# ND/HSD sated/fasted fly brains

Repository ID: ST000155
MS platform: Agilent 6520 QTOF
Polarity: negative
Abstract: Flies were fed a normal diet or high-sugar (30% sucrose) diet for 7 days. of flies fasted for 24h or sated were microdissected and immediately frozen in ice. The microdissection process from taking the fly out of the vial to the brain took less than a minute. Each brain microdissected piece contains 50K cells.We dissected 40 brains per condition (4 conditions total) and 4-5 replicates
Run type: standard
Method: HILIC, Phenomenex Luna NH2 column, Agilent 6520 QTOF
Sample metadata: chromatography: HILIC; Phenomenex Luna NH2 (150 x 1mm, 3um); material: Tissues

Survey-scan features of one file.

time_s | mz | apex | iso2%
1722 | 346.878 | 5.0e2 | -
1723 | 212.914 | 1.1e3 | -
1723 | 211.928 | 4.9e2 | -
1724 | 691.975 | 1.1e3 | -
1725 | 323.022 | 7.3e2 | -
1726 | 115.077 | 9.0e2 | -
1726 | 257.926 | 7.0e2 | -
1726 | 417.079 | 5.9e2 | -
1726 | 280.983 | 5.6e2 | -
1726 | 225.011 | 4.9e2 | -
1727 | 177.041 | 1.2e3 | -
1727 | 253.021 | 1.2e3 | -
1727 | 195.033 | 7.4e2 | -
1727 | 166.024 | 7.1e2 | -
1727 | 268.898 | 5.8e2 | -
1727 | 233.058 | 5.8e2 | -
1727 | 444.859 | 5.7e2 | -
1728 | 152.931 | 8.5e2 | -
1728 | 552.809 | 7.5e2 | -
1728 | 275.105 | 7.2e2 | -
1728 | 345.008 | 5.9e2 | -
1728 | 261.058 | 5.1e2 | -
1729 | 215.011 | 1.2e3 | -
1729 | 168.963 | 8.4e2 | -
1729 | 330.991 | 7.7e2 | -
1729 | 492.801 | 7.4e2 | -
1729 | 289.905 | 7.2e2 | -
1729 | 275.109 | 5.5e2 | -
1729 | 458.829 | 5.2e2 | -
1729 | 807.993 | 4.9e2 | -
1730 | 983.996 | 1.1e3 | -
1730 | 120.036 | 8.0e2 | -
1730 | 585.328 | 7.5e2 | -
1730 | 1042.046 | 6.8e2 | -
1730 | 695.312 | 5.7e2 | -
1730 | 94.981 | 5.7e2 | -
1732 | 552.819 | 6.5e2 | -
1732 | 706.995 | 5.3e2 | -
1732 | 605.995 | 5.3e2 | -
1732 | 129.092 | 5.2e2 | -
1734 | 1031.978 | 5.1e2 | -
1734 | 415.873 | 5.1e2 | -
1735 | 253.017 | 9.1e2 | -
1735 | 194.935 | 8.2e2 | -
1735 | 168.967 | 5.3e2 | -
1736 | 194.906 | 1.2e3 | -
1736 | 330.986 | 7.4e2 | -
1736 | 533.813 | 5.1e2 | -
1738 | 958.971 | 7.1e2 | -
1738 | 325.016 | 6.1e2 | -
1739 | 339.037 | 5.4e2 | -
1739 | 330.850 | 5.3e2 | -
1740 | 536.805 | 7.6e2 | -
1740 | 272.879 | 7.4e2 | -
1740 | 432.836 | 5.8e2 | -
1740 | 122.033 | 5.5e2 | -
1742 | 338.899 | 1.1e3 | -
1742 | 137.937 | 8.2e2 | -
1742 | 353.861 | 7.7e2 | -
1742 | 205.160 | 5.4e2 | -
1743 | 116.963 | 7.1e2 | -
1743 | 325.022 | 6.0e2 | -
1743 | 275.108 | 5.3e2 | -
1743 | 491.797 | 5.1e2 | -
1745 | 312.985 | 8.0e2 | -
1745 | 166.020 | 7.1e2 | -
1746 | 958.980 | 7.1e2 | -
1746 | 628.745 | 5.2e2 | -
1747 | 585.324 | 5.6e2 | -
1748 | 199.169 | 6.6e2 | -
1749 | 350.109 | 5.4e2 | -
1751 | 270.937 | 6.5e2 | -
1753 | 417.074 | 6.5e2 | -
1753 | 132.995 | 4.9e2 | -
1754 | 227.203 | 6.1e2 | -
1754 | 345.012 | 5.8e2 | -
1754 | 415.871 | 4.9e2 | -
1755 | 997.013 | 9.2e2 | -
1755 | 212.915 | 8.7e2 | -
1756 | 177.040 | 1.1e3 | -
1756 | 353.858 | 9.5e2 | -
1756 | 139.007 | 4.9e2 | -
1757 | 414.863 | 1.1e3 | -
1758 | 552.815 | 8.6e2 | -
1758 | 432.833 | 5.9e2 | -
1759 | 215.013 | 6.1e2 | -
1760 | 289.910 | 8.2e2 | -
1761 | 318.887 | 5.7e2 | -
1763 | 196.906 | 1.1e3 | -
1763 | 958.971 | 6.3e2 | -
1763 | 290.905 | 5.2e2 | -
1764 | 150.938 | 1.1e3 | -
1764 | 152.931 | 7.5e2 | -
1764 | 354.854 | 7.4e2 | -
1765 | 209.933 | 9.9e2 | -
1765 | 212.916 | 5.1e2 | -
1766 | 129.092 | 5.9e2 | -
1766 | 257.928 | 4.9e2 | -
1767 | 535.808 | 8.9e2 | -
1767 | 536.807 | 8.4e2 | -
